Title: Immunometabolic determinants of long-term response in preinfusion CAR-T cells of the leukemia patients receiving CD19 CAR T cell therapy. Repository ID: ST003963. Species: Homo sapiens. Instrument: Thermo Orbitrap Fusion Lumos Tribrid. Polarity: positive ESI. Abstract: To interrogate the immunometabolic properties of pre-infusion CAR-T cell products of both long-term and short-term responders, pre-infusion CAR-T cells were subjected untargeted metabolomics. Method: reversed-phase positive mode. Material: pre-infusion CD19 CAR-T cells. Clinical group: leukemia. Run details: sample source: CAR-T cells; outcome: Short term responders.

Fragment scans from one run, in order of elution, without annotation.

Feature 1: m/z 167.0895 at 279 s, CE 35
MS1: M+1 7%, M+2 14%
56.9647 50; 79.0542 27; 84.9597 491; 94.0732 31; 102.9703 62; 104.0576 205;
121.0842 999; 149.0449 21; 151.0243 29

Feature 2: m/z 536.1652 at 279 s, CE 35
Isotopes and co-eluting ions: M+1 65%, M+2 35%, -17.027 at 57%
73.0467 104; 91.0573 55; 149.0450 229; 167.0554 161; 221.0849 50; 223.0654 32;
225.0435 53; 239.0950 58; 265.0188 33; 281.0514 301; 283.0309 59; 299.0622 999;
344.9769 206; 359.0296 103; 415.0380 192; 503.1085 255; 519.1407 99; 536.1658 29

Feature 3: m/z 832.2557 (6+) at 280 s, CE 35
178.2827 84; 224.6235 36; 226.1176 43; 234.8720 37; 286.8426 36; 362.8346 46;
401.5715 38; 566.1026 39; 571.2721 39; 590.9239 43; 638.3491 45; 819.6238 62;
825.4414 53; 829.2515 59; 832.2559 999; 885.4296 51; 910.1432 45

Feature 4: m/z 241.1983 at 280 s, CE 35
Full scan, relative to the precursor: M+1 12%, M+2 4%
55.0543 27; 59.0312 34; 62.9898 22; 67.0542 21; 75.0261 828; 77.0417 21;
81.0699 24; 93.0367 999; 95.0857 25; 115.0575 89; 119.0525 42; 129.0731 20;
213.1673 77; 241.1990 439

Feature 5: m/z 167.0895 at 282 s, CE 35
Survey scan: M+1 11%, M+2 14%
56.9648 60; 79.0542 37; 84.9597 500; 94.0732 37; 102.9703 76; 104.0576 206;
121.0842 999; 151.0244 28; 167.0898 23

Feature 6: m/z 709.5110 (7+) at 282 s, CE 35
178.2799 69; 178.2901 55; 661.3471 89; 707.2177 41; 707.6525 51; 709.5121 999;
778.8170 79; 779.0175 59; 779.2216 44; 793.2267 60; 793.4245 80; 810.4157 86;
810.5840 65; 810.7523 50; 886.3605 74; 887.9611 75; 888.4632 58; 973.7695 48

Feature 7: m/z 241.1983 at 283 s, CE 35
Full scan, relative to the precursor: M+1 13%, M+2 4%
55.0541 24; 57.0698 21; 75.0259 822; 77.0416 33; 93.0365 999; 95.0852 22;
115.0573 66; 116.0524 20; 119.0526 26; 213.1669 83; 241.1986 387

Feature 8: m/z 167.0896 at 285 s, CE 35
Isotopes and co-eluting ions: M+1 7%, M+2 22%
56.9647 71; 79.0541 30; 84.9596 631; 94.0731 24; 102.9702 101; 104.0575 202;
107.0855 27; 108.0523 21; 121.0840 999; 125.9863 22; 132.0525 20; 149.0450 24;
151.0243 30; 167.0898 24

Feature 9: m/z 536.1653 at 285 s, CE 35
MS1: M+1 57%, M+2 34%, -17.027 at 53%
73.0467 119; 91.0572 64; 149.0449 314; 167.0553 179; 221.0847 51; 223.0637 40;
225.0427 64; 239.0950 67; 281.0513 374; 283.0309 79; 299.0620 999; 341.0187 33;
344.9768 230; 359.0288 106; 415.0373 182; 503.1082 258; 519.1399 92; 536.1678 53

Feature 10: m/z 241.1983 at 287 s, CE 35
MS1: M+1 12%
55.0543 21; 59.0312 23; 75.0260 755; 77.0418 24; 93.0366 999; 115.0574 67;
129.0727 21; 213.1673 56; 241.1988 420

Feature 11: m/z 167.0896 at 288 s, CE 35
56.9647 79; 79.0540 34; 84.9596 657; 93.0697 22; 94.0730 37; 102.9702 104;
104.0575 207; 107.0854 26; 120.9807 25; 121.0840 999; 125.9861 21; 151.0242 28;
167.0898 25

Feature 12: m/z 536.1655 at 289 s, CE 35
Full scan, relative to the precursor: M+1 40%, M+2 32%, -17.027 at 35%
73.0466 106; 91.0571 90; 149.0448 242; 167.0553 148; 221.0844 42; 223.0641 48;
225.0434 41; 239.0950 42; 258.1601 28; 281.0513 351; 283.0309 84; 299.0622 999;
344.9770 235; 359.0289 104; 415.0373 198; 503.1087 261; 519.1395 89; 536.1644 45

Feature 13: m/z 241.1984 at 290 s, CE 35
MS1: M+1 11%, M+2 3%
59.0312 36; 75.0260 735; 77.0416 27; 81.0698 21; 93.0365 999; 115.0573 67;
213.1668 69; 241.1986 364

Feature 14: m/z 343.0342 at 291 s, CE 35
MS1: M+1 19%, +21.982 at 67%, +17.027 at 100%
70.8958 71; 73.0609 59; 83.0491 66; 98.9842 197; 125.9409 66; 149.0455 69;
163.0156 88; 291.8617 76; 299.7206 66; 332.1168 68; 343.0352 999

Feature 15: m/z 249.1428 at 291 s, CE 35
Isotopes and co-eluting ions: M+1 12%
71.0602 999; 133.0840 110; 179.0898 34

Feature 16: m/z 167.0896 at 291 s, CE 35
56.9647 78; 79.0540 41; 84.9596 674; 94.0731 34; 102.9702 113; 104.0575 204;
107.0854 25; 120.9807 24; 121.0841 999; 125.9861 25; 167.0899 22

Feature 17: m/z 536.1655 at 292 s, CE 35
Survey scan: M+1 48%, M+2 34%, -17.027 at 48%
73.0467 127; 91.0572 63; 149.0449 281; 160.8539 29; 167.0553 213; 221.0845 66;
223.0642 34; 225.0428 68; 239.0953 71; 281.0512 373; 283.0316 40; 299.0622 999;
344.9768 217; 359.0292 94; 415.0375 217; 503.1087 263; 519.1380 78; 536.1661 58

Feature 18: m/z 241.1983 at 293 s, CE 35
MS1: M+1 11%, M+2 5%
55.0542 22; 59.0312 27; 75.0260 764; 93.0366 999; 115.0573 91; 119.0525 40;
213.1670 51; 241.1989 385

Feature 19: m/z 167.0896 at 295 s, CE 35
56.9647 92; 79.0542 36; 84.9597 744; 93.0698 25; 94.0732 24; 102.9703 106;
104.0576 217; 107.0856 29; 121.0842 999; 125.9863 24; 132.0526 27; 149.0963 21;
151.0244 28

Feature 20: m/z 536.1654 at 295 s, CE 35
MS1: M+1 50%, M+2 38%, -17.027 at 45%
73.0466 86; 91.0571 59; 149.0449 226; 167.0553 200; 221.0847 63; 223.0636 62;
225.0427 62; 239.0954 48; 281.0514 319; 283.0305 63; 299.0622 999; 341.0187 57;
344.9767 214; 359.0295 107; 415.0374 147; 503.1091 264; 519.1393 81; 536.1661 65

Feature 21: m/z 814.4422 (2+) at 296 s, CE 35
178.2843 63; 385.2212 14; 393.2255 27; 402.2472 21; 430.2405 24; 646.3611 15;
654.8731 67; 655.3771 79; 733.9239 15; 747.9217 18; 748.4229 20; 756.9304 23;
805.4366 20; 805.9340 45; 806.4297 24; 814.4431 999; 822.4614 15; 1198.6404 18

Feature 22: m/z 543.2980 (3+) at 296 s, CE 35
149.6144 184; 149.6230 203; 430.2418 251; 533.3313 273; 533.8322 163; 597.3617 328;
597.8625 223; 654.8754 839; 655.3771 735; 655.8790 160; 689.3858 821; 689.8872 776;
690.3890 222; 698.3912 999; 698.8922 913; 699.3940 287; 747.9248 355; 748.4271 372

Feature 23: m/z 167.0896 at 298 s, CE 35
56.9647 102; 79.0541 28; 84.9596 792; 94.0732 30; 102.9703 120; 104.0576 195;
107.0855 22; 120.9808 36; 121.0842 999; 125.9862 28; 149.0963 21; 151.0242 21;
167.0898 21

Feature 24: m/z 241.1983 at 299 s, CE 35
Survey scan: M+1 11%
75.0260 541; 93.0366 999; 115.0574 71; 116.0527 57; 119.0525 22; 213.1674 57;
241.1989 368

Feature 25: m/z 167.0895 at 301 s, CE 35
56.9647 125; 79.0541 45; 84.9596 939; 94.0732 26; 102.9703 153; 104.0575 196;
107.0855 28; 120.9808 22; 121.0842 999; 125.9862 23; 132.0526 22; 151.0244 23;
167.0900 23

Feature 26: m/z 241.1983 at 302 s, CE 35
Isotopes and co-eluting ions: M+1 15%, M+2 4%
55.0542 21; 75.0260 574; 77.0416 28; 81.0698 20; 83.0855 20; 93.0365 999;
95.0854 22; 115.0572 104; 116.0526 55; 119.0524 26; 129.0730 20; 213.1669 58;
223.1872 21; 241.1986 463

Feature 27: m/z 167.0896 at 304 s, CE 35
56.9647 129; 79.0542 42; 84.9596 916; 93.0698 29; 94.0732 29; 95.0491 22;
102.9702 160; 104.0576 200; 107.0856 37; 108.0525 21; 120.9808 37; 121.0842 999;
125.9863 52; 132.0526 32; 143.9968 23; 149.0235 29; 167.0900 29

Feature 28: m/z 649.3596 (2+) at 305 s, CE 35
178.2850 129; 233.1136 54; 382.7431 54; 440.2565 107; 474.7679 69; 524.3015 67;
533.3065 97; 573.8368 92; 582.8411 90; 583.3425 74; 599.8253 64; 649.3602 999;
879.5051 85; 948.5283 55; 978.5726 102; 1047.5953 71; 1065.6058 94; 1066.6063 55

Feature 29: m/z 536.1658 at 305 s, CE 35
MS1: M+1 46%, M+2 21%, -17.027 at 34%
73.0466 123; 91.0574 73; 149.0449 322; 167.0554 194; 221.0847 70; 223.0641 43;
225.0433 80; 239.0950 66; 281.0513 397; 283.0304 81; 299.0623 999; 341.0181 60;
344.9768 215; 359.0294 98; 415.0375 219; 503.1087 276; 519.1400 97; 536.1671 77

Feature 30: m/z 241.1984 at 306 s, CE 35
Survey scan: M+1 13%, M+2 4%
55.0542 26; 59.0311 21; 62.9897 26; 75.0261 552; 77.0417 25; 93.0366 999;
95.0854 27; 115.0573 89; 116.0527 58; 119.0525 26; 213.1677 60; 241.1991 363
